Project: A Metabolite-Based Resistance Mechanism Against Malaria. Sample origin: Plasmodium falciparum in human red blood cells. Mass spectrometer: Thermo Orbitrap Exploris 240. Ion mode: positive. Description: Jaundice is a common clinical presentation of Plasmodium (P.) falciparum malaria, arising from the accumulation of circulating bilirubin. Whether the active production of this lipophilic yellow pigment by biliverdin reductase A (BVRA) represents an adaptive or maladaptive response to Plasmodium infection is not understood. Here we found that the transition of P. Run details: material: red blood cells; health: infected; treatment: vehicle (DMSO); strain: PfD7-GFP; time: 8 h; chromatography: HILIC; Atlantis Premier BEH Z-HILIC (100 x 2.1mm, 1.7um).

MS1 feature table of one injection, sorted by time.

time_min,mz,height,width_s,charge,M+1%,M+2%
16.35,754.2973,1.5e5,7,-,-,-
16.35,885.5763,1.4e5,9,-,-,-
16.36,794.1554,4.4e5,11,-,-,-
16.36,799.8387,4.1e5,12,-,-,-
16.36,844.3844,4.0e5,25,-,-,-
16.36,813.1090,3.4e5,6,-,-,-
16.36,793.9973,3.0e5,20,-,-,-
16.36,844.6629,2.9e5,14,-,-,-
16.36,891.5275,2.6e5,6,-,-,-
16.36,896.4657,2.4e5,7,-,-,-
16.36,844.8868,1.9e5,8,-,-,-
16.36,793.1034,1.5e5,15,-,-,-
16.38,858.3932,2.8e5,34,-,-,-
16.38,896.7009,2.4e5,22,-,-,-
16.38,801.5748,1.4e5,5,-,-,-
16.40,841.8889,2.9e5,20,-,-,-
16.40,892.2918,2.5e5,9,-,-,-
16.40,837.0520,2.1e5,12,-,-,-
16.40,802.1035,2.0e5,9,-,-,-
16.40,845.1077,1.4e5,17,-,-,-
16.40,136.0614,1.1e5,39,-,-,-
16.41,798.5252,3.4e5,6,-,-,-
16.41,890.2929,2.5e5,9,-,-,-
16.41,795.4727,2.3e5,17,-,-,-
16.41,842.9417,1.8e5,12,-,-,-
16.41,759.9973,1.7e5,12,-,-,-
16.41,838.4412,1.7e5,13,-,-,-
16.41,723.1444,1.7e5,8,-,-,-
16.41,857.7693,1.7e5,12,-,-,-
16.41,896.2881,1.6e5,15,-,-,-
16.41,792.7858,1.4e5,6,-,-,-
16.43,840.7763,2.2e5,49,-,-,-
16.43,897.8770,1.6e5,6,-,-,-
16.44,844.4958,3.6e5,11,1,33,-
16.44,846.8286,3.6e5,7,-,-,-
16.44,838.6098,2.5e5,13,-,-,-
16.44,800.2075,1.8e5,7,-,-,-
16.44,850.1129,1.7e5,12,-,-,-
16.44,893.5849,1.6e5,13,-,-,-
16.44,839.3318,1.4e5,14,-,-,-
16.44,158.9610,1.1e5,6,-,-,-
16.44,300.2010,9.2e4,10,-,-,-
16.46,721.4779,3.7e5,45,-,-,-
16.46,844.2733,3.5e5,15,-,-,-
16.46,779.3346,2.2e5,11,-,-,-
16.46,793.8405,2.2e5,11,-,-,-
16.46,721.5255,2.2e5,9,-,-,-
16.46,885.5236,1.9e5,19,-,-,-
16.46,798.7895,1.2e5,11,-,-,-
16.46,714.7248,8.5e4,9,-,-,-
16.47,839.2198,1.9e5,12,-,-,-
16.47,887.4665,1.8e5,12,-,-,-
16.47,760.4503,1.5e5,7,-,-,-
16.47,849.9401,1.2e5,4,-,-,-
16.49,888.4090,2.7e5,14,-,-,-
16.49,897.8186,1.7e5,11,-,-,-
16.49,762.2473,1.3e5,10,-,-,-
16.49,760.0977,1.2e5,11,-,-,-
16.50,894.4652,2.4e5,23,-,-,-
16.50,800.4192,2.3e5,9,-,-,-
16.50,849.0495,2.2e5,9,-,-,-
16.50,723.2397,2.0e5,16,-,-,-
16.50,847.1629,1.9e5,8,-,-,-
16.50,723.4775,1.9e5,9,-,-,-
16.50,760.1492,1.8e5,11,-,-,-
16.50,848.1069,1.2e5,17,-,-,-
16.50,882.4633,1.1e5,8,-,-,-
16.52,838.9427,4.1e5,43,-,-,-
16.52,813.1100,1.7e5,11,-,-,-
16.52,850.5588,1.7e5,7,-,-,-
16.52,897.1699,1.5e5,5,-,-,-
16.52,849.4980,1.2e5,9,-,-,-
16.52,151.0961,1.1e5,6,-,-,-
16.53,802.3649,3.7e5,9,-,-,-
16.53,846.5514,2.1e5,7,-,-,-
16.53,887.2321,1.7e5,15,-,-,-
16.53,688.5923,1.5e5,6,-,-,-
16.53,838.5523,1.4e5,5,-,-,-
16.53,899.4092,1.2e5,6,-,-,-
16.55,839.3858,2.5e5,12,-,-,-
16.55,756.9500,2.2e5,8,-,-,-
16.55,797.6318,2.0e5,14,-,-,-
16.55,891.4118,2.0e5,9,-,-,-
16.55,800.8892,1.9e5,17,-,-,-
16.55,756.3998,1.7e5,12,-,-,-
16.55,887.8789,1.4e5,17,-,-,-
16.56,805.6343,3.1e5,26,-,-,-
16.56,896.5831,2.8e5,20,-,-,-
16.56,802.5758,2.3e5,15,-,-,-
16.56,896.8773,1.9e5,11,-,-,-
16.56,858.4481,1.9e5,8,-,-,-
16.56,795.6317,1.7e5,8,-,-,-
16.56,765.4008,1.7e5,6,-,-,-
16.56,898.0549,1.5e5,6,-,-,-
16.56,889.0568,1.2e5,9,-,-,-
16.58,797.5802,4.3e5,6,-,-,-
16.58,850.2818,4.2e5,5,-,-,-
16.58,799.9441,3.3e5,16,-,-,-
16.58,798.6315,2.6e5,14,-,-,-
16.58,800.1038,2.4e5,10,-,-,-
